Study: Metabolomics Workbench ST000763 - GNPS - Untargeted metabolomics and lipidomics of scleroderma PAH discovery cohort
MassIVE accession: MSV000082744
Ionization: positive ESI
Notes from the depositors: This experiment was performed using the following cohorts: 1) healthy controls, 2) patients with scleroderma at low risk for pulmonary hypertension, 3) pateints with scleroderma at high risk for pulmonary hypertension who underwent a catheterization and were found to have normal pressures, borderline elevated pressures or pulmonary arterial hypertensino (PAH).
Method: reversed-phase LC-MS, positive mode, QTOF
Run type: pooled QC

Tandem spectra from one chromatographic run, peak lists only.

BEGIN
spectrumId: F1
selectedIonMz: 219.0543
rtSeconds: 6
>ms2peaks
[54.9861]=65
[71.9506]=26
[98.9714]=999
[99.9727]=11
[158.9889]=192
[159.0247]=301
[203.1348]=16
END

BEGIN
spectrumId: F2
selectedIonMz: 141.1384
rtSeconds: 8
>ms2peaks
[55.0543]=356
[58.0285]=24
[58.0638]=79
[80.0479]=25
[81.0447]=32
[83.0418]=29
[83.0829]=421
[84.0785]=283
[95.0828]=35
[98.9711]=63
[99.0531]=150
[99.0896]=158
[99.9745]=79
[100.1083]=999
END

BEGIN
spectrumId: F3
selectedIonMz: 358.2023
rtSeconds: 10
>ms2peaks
[91.0559]=19
[98.9752]=32
[149.0235]=24
[152.0620]=32
[196.9164]=24
[229.0430]=30
[256.9649]=731
[274.9852]=21
[297.9917]=19
[313.1442]=49
[316.9896]=18
[317.0226]=18
[341.0954]=999
[358.1976]=106
END

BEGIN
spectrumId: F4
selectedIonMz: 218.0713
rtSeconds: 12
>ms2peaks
[54.9858]=60
[71.9507]=26
[96.9900]=15
[97.9868]=21
[98.9715]=999
[99.0094]=31
[139.9951]=127
[158.0054]=519
[158.0395]=20
[158.9893]=90
[159.0259]=90
[200.0149]=30
[200.0497]=36
[201.1050]=21
END

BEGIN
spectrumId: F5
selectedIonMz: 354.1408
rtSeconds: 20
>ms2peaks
[59.0489]=66
[115.0278]=41
[117.0235]=46
[131.0280]=999
[131.0643]=12
[141.0056]=18
[142.9999]=20
[171.0599]=21
[189.0674]=111
[247.1072]=299
[265.1155]=35
[317.0439]=22
[319.1403]=15
[337.0973]=132
END

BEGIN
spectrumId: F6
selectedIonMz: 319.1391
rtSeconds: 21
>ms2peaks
[121.0286]=160
[138.9936]=454
[203.0540]=51
[233.0363]=999
[241.0952]=72
[242.0787]=46
[255.1153]=56
[256.0964]=86
[256.1164]=43
[259.1181]=39
[283.1071]=52
[301.1187]=174
[302.1048]=145
[319.1368]=387
END

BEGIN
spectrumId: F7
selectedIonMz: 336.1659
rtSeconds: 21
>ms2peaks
[104.9934]=197
[112.8988]=150
[113.0597]=694
[131.0339]=550
[135.0008]=209
[156.0409]=522
[162.1171]=212
[224.0391]=154
[254.0115]=409
[254.0388]=552
[270.0042]=169
[276.0326]=170
[319.0797]=229
[319.1418]=999
END

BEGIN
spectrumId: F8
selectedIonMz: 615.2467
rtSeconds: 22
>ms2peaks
[284.9715]=42
[286.9723]=115
[297.1212]=33
[300.9499]=33
[301.1143]=42
[315.1350]=77
[450.9796]=145
[516.9650]=37
[524.2108]=78
[532.9824]=65
[537.2004]=30
[569.2491]=31
[597.2352]=298
[615.2399]=999
END

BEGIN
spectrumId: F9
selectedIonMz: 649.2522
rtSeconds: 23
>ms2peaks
[292.8771]=110
[299.1410]=331
[302.9426]=107
[386.9876]=91
[403.0567]=129
[453.1314]=131
[485.0602]=107
[513.2045]=105
[551.2551]=96
[588.9743]=100
[589.0925]=87
[589.2428]=112
[631.2172]=177
[649.2543]=999
END

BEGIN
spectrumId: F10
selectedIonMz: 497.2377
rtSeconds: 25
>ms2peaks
[136.9400]=164
[218.9426]=95
[234.9171]=75
[300.9462]=40
[316.9209]=201
[332.8971]=38
[332.9444]=14
[398.9112]=16
[398.9261]=43
[398.9568]=8
[414.8866]=8
[414.9917]=8
[415.0938]=9
[497.2351]=999
END

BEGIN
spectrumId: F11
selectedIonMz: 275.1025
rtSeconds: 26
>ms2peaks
[113.9529]=290
[117.0653]=176
[132.0902]=520
[142.0703]=155
[145.0569]=313
[154.9786]=561
[159.0777]=287
[160.0822]=881
[174.0107]=214
[176.9291]=250
[201.1057]=184
[256.9731]=156
[257.0602]=208
[258.0629]=999
END

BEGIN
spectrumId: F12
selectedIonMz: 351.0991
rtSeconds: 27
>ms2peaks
[94.9344]=9
[176.8747]=35
[186.9893]=48
[268.9958]=145
[269.1381]=29
[291.0577]=45
[310.0575]=62
[351.0982]=999
END
